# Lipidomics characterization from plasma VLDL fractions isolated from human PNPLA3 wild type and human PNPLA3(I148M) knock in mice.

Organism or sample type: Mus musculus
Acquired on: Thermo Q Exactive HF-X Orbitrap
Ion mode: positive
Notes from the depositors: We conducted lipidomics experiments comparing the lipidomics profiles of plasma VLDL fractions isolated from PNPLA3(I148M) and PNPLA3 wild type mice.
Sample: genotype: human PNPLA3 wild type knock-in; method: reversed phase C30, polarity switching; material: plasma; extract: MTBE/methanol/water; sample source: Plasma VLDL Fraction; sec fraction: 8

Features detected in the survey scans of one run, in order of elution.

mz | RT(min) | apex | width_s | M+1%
317.9357 | 1.84 | 3.7e5 | 4 | -
224.0117 | 1.84 | 3.7e5 | 4 | -
371.2769 | 1.84 | 3.2e5 | 4 | -
261.1305 | 1.84 | 3.0e5 | 4 | -
554.8695 | 1.84 | 2.9e5 | 4 | -
443.3342 | 1.84 | 2.9e5 | 4 | -
201.0082 | 1.84 | 2.6e5 | 4 | -
256.0866 | 1.84 | 2.4e5 | 4 | -
487.3605 | 1.84 | 2.3e5 | 4 | -
573.9004 | 1.84 | 2.2e5 | 5 | -
305.1569 | 1.84 | 2.2e5 | 5 | -
382.9267 | 1.84 | 2.1e5 | 4 | -
399.3081 | 1.84 | 1.9e5 | 4 | -
205.1449 | 1.84 | 1.9e5 | 4 | -
223.9884 | 1.84 | 1.8e5 | 4 | -
226.1297 | 1.84 | 1.7e5 | 4 | -
243.0193 | 1.84 | 1.6e5 | 3 | -
415.3029 | 1.84 | 1.5e5 | 4 | -
243.1088 | 1.84 | 1.5e5 | 5 | -
429.3188 | 1.84 | 1.4e5 | 4 | -
266.2227 | 1.84 | 1.3e5 | 5 | -
244.1403 | 1.84 | 1.3e5 | 4 | -
204.1173 | 1.84 | 1.0e5 | 21 | -
228.1457 | 1.84 | 9.9e4 | 15 | -
473.3446 | 1.84 | 9.7e4 | 10 | -
333.1881 | 1.84 | 9.6e4 | 13 | -
227.0099 | 1.84 | 9.6e4 | 4 | -
232.1121 | 1.85 | 2.5e5 | 9 | -
331.2250 | 1.85 | 1.2e5 | 10 | -
355.2352 | 1.87 | 2.8e5 | 9 | -
309.2420 | 1.87 | 1.9e5 | 13 | -
289.1536 | 1.87 | 1.4e5 | 7 | -
385.3787 | 1.87 | 1.0e5 | 19 | -
273.2211 | 1.87 | 9.8e4 | 15 | -
312.2295 | 1.88 | 4.1e5 | 9 | 24
211.1098 | 1.88 | 2.4e5 | 9 | -
311.2091 | 1.88 | 1.9e5 | 10 | -
326.2688 | 1.88 | 1.7e5 | 11 | -
330.1800 | 1.88 | 1.6e5 | 8 | -
354.3001 | 1.88 | 1.3e5 | 11 | -
